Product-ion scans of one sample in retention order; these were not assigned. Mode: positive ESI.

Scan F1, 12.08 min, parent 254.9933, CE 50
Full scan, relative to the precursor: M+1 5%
Strong (over 25%): 206.0248 / 183.0087 / 179.0141 / 164.9984 / 155.9980 | Weak (up to 25%): 204.0090 / 180.9940 / 162.9828 / 55.9344

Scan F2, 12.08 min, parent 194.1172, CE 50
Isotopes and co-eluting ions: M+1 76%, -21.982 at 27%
Strong (over 25%): 194.1167 / 135.0438 / 58.0650 | Weak (up to 25%): 172.9953 / 107.0495

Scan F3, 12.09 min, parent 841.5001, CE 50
Strong (over 25%): 786.1219 / 566.5557 / 501.4576

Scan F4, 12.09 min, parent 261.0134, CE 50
Strong (over 25%): 188.0264 / 179.8769 / 170.0152 / 160.0113 / 131.8515

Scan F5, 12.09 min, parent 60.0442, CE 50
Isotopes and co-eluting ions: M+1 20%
Strong (over 25%): 60.0443 / 43.0178 | Weak (up to 25%): 54.5207 / 53.2291 / 42.0338 / 41.4845

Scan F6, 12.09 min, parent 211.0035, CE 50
Strong (over 25%): 206.0248 / 183.0084 / 182.9650 / 164.9994 / 155.9982

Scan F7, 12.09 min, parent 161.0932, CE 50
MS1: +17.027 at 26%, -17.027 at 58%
Strong (over 25%): 115.0882 / 114.0847 | Weak (up to 25%): 161.0931 / 139.1269 / 106.1358

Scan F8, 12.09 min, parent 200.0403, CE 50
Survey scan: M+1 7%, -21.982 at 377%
Strong (over 25%): 200.0412 / 62.4990

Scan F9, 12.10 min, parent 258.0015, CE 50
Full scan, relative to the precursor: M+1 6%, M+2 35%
Strong (over 25%): 209.0331 / 168.9904 / 168.0066 | Weak (up to 25%): 168.8098 / 165.9912 / 156.9910 / 85.9276 / 83.0607

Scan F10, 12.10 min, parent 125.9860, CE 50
Strong (over 25%): 108.0447 / 84.9597 / 41.9981

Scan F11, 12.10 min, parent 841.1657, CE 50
Strong (over 25%): 566.7938

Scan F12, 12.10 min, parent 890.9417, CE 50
Strong (over 25%): 5391.4380 / 3153.5073 / 1160.5685

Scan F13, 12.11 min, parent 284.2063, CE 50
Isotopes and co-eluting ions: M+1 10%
Strong (over 25%): 191.9986 / 104.6389 / 64.6949 / 54.0634 / 53.7289 / 50.3846

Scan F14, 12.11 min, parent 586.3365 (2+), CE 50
Strong (over 25%): 451.9414 / 381.7650 / 231.5815

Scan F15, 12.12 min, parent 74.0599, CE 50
Strong (over 25%): 46.0651 | Weak (up to 25%): 74.0602

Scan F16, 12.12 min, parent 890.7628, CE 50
Strong (over 25%): 854.6992 / 654.3655

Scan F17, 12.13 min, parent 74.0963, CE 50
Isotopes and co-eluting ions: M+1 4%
Strong (over 25%): 74.0964 | Weak (up to 25%): 46.0651

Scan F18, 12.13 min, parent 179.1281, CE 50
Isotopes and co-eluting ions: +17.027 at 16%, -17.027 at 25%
Strong (over 25%): 170.8134 / 127.9411 / 61.9763 / 51.9204

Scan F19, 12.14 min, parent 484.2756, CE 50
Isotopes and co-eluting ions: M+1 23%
Strong (over 25%): 484.2773 / 84.0806 / 58.0652 | Weak (up to 25%): 351.2410 / 148.1184

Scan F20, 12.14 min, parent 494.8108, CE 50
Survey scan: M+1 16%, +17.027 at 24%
Strong (over 25%): 144.8985 / 111.3611 / 110.2664 / 94.5581 / 79.4527 / 66.0517 / 61.1671 / 56.1916

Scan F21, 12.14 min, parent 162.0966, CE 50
Strong (over 25%): 115.0879 | Weak (up to 25%): 162.0968 / 100.0772 / 98.0612 / 87.0736 / 86.0658

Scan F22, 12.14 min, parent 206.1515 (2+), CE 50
Strong (over 25%): 206.1517 / 84.0808 / 58.0651 | Weak (up to 25%): 255.6334 / 241.1551 / 232.3094 / 208.3111 / 184.1569 / 183.1496 / 183.0090 / 155.9977 / 138.0924 / 112.2783 / 70.0651 / 63.4767 / 60.0808

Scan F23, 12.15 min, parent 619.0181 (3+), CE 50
Strong (over 25%): 1162.2903 / 279.8125

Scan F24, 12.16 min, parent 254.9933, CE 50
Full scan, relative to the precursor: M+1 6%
Strong (over 25%): 206.0260 / 183.0086 / 180.9939 / 179.0144 / 164.9978 / 155.9982 | Weak (up to 25%): 179.9484 / 133.0527 / 87.8626 / 80.0186 / 55.9346

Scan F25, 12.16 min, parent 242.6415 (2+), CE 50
Strong (over 25%): 306.2193 / 242.6423 / 240.1709 / 88.0395 / 84.0807 / 58.0651 | Weak (up to 25%): 434.8789 / 370.6209 / 369.2510 / 351.2399 / 195.1494 / 185.1283 / 153.6127 / 138.0284 / 134.0448 / 98.0785 / 79.1003 / 74.6557 / 74.0236 / 70.0651 / 67.0546 / 54.7303

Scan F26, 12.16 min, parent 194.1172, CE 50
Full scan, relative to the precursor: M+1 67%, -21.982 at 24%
Strong (over 25%): 194.1176 / 135.0441 / 58.0652 | Weak (up to 25%): 107.0493 / 92.9905

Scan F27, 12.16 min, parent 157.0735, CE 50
Strong (over 25%): 111.0751 | Weak (up to 25%): 113.1070 / 110.0710 / 109.9982 / 96.0637 / 94.0483 / 94.0415 / 84.0638 / 84.0578 / 83.0607 / 83.0553 / 70.0648

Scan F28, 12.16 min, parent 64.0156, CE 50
Strong (over 25%): 48.0301

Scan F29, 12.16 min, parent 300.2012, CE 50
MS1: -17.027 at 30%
Strong (over 25%): 159.7314 / 89.0600 / 83.7989 / 60.1161

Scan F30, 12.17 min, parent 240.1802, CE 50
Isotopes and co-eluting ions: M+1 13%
Strong (over 25%): 167.0603 / 166.0297 / 112.3176 / 87.0923 / 64.4592

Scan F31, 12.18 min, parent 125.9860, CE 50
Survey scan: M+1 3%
Strong (over 25%): 123.0609 / 108.0443 / 84.9595

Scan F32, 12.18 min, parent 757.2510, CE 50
Strong (over 25%): 141.8637 / 132.8736 / 110.0713 / 86.0962 / 84.0807

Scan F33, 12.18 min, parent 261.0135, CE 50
Strong (over 25%): 160.0117 / 97.3949 / 94.2236

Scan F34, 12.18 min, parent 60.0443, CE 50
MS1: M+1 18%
Strong (over 25%): 60.0443 / 43.0178 | Weak (up to 25%): 42.0337

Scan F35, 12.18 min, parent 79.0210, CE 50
Strong (over 25%): 79.0211 | Weak (up to 25%): 63.9978

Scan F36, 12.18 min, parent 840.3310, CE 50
Strong (over 25%): 538.9331 / 110.0710

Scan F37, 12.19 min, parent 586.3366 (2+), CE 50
Strong (over 25%): 973.4854 / 241.3327

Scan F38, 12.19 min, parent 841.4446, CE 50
Strong (over 25%): 400.3757

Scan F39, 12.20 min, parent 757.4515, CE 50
Strong (over 25%): 569.6611 / 511.9045 / 463.9561 / 227.2518 / 120.0811 / 110.0715 / 84.0807

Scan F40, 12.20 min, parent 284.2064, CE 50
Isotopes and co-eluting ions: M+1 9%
Strong (over 25%): 206.8424 / 176.4558 / 146.5703 / 121.1684 / 56.1617 / 54.9042

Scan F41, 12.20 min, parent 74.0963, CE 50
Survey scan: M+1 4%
Strong (over 25%): 74.0964 | Weak (up to 25%): 46.0651

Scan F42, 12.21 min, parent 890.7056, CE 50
Strong (over 25%): 835.4567 / 767.4198

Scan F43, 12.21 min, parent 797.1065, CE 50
Strong (over 25%): 4919.5542 / 2498.0269 / 1082.2262

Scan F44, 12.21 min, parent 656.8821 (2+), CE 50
Strong (over 25%): 1161.3931 / 1120.9580 / 1100.5524 / 1054.6299 / 931.9127 / 849.2947 / 833.6319 / 743.3922 / 622.9048 / 596.9230 / 531.8460 / 433.3404 / 399.3447 / 329.8475 / 262.9417 / 262.5733 / 247.4004 / 243.0918 / 206.8805 / 197.2850 / 187.9931 / 169.1008

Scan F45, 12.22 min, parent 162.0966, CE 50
Strong (over 25%): 115.0880 | Weak (up to 25%): 162.0970 / 100.0771 / 98.0614 / 87.0739 / 86.0661 / 78.9313

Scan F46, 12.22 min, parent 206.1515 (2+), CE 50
Strong (over 25%): 206.1519 / 84.0808 / 58.0651 | Weak (up to 25%): 353.4465 / 241.1549 / 184.1574 / 161.6263 / 116.4006 / 70.0652 / 60.5475

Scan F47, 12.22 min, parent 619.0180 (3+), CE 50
Strong (over 25%): 1713.8848 / 1409.2964 / 339.6357

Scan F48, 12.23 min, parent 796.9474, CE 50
Strong (over 25%): 795.0019 / 707.3660

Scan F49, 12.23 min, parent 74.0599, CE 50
Strong (over 25%): 46.0651 | Weak (up to 25%): 74.0601

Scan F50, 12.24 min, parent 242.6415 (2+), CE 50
Strong (over 25%): 242.6410 / 240.1706 / 134.0451 / 88.0392 / 84.0807 / 58.0651 | Weak (up to 25%): 369.2496 / 351.2396 / 334.2111 / 306.2173 / 233.6367 / 197.6443 / 195.1490 / 195.1134 / 185.1291 / 176.1231 / 153.6125 / 116.0349 / 98.0782 / 74.0239 / 70.0652 / 67.0543

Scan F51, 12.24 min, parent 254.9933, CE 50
Strong (over 25%): 183.0093 / 164.9977 / 155.9984 / 122.0558 / 112.0840

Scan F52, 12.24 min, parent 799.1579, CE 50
Strong (over 25%): 440.8724 / 416.9669 / 331.3743 / 320.0644 / 120.0803 / 110.0716 / 90.8704 / 86.0963 / 84.0811

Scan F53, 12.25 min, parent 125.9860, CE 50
Strong (over 25%): 108.0447 / 84.9601 / 83.0532 / 58.0899

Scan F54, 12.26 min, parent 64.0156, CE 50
Strong (over 25%): 51.2106 / 49.9577

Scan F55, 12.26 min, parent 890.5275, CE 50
Strong (over 25%): 634.8635

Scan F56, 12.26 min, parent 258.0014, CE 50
Strong (over 25%): 254.5546 / 218.4464 / 174.1895 / 85.3683 / 85.1622 / 61.4783

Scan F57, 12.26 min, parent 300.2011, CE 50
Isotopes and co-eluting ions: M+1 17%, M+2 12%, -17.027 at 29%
Strong (over 25%): 253.0361 / 107.6629 / 95.5535 / 89.0599 / 87.9056 / 75.5626

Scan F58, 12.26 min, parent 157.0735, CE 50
Strong (over 25%): 111.0752 | Weak (up to 25%): 113.1077 / 110.0710 / 96.0642 / 94.0486 / 84.0639 / 83.0551

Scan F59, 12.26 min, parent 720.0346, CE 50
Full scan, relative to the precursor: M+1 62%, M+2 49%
Strong (over 25%): 483.9594 / 403.9901 / 289.9600 / 288.1092 / 236.9682 / 136.0609

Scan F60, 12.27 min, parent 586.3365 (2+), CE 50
Strong (over 25%): 727.9065 / 436.7437 / 185.1654 / 168.1126

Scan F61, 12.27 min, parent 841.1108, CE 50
Strong (over 25%): 676.3763

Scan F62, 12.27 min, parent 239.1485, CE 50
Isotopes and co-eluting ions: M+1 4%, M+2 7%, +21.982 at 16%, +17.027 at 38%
Strong (over 25%): 182.9192 / 131.1183 / 129.9021 / 89.0599 / 88.0758 / 70.0850 / 70.0653

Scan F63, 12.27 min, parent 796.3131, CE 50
Strong (over 25%): 548.1983 / 98.0358 / 95.1179 / 84.0807

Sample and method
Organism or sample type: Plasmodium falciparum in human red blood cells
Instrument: Thermo Orbitrap Exploris 240
Sample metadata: treatment: vehicle (DMSO); material: red blood cells; health: infected; strain: PfD7-GFP; time: 8 h; chromatography: HILIC; Atlantis Premier BEH Z-HILIC (100 x 2.1mm, 1.7um)
Title: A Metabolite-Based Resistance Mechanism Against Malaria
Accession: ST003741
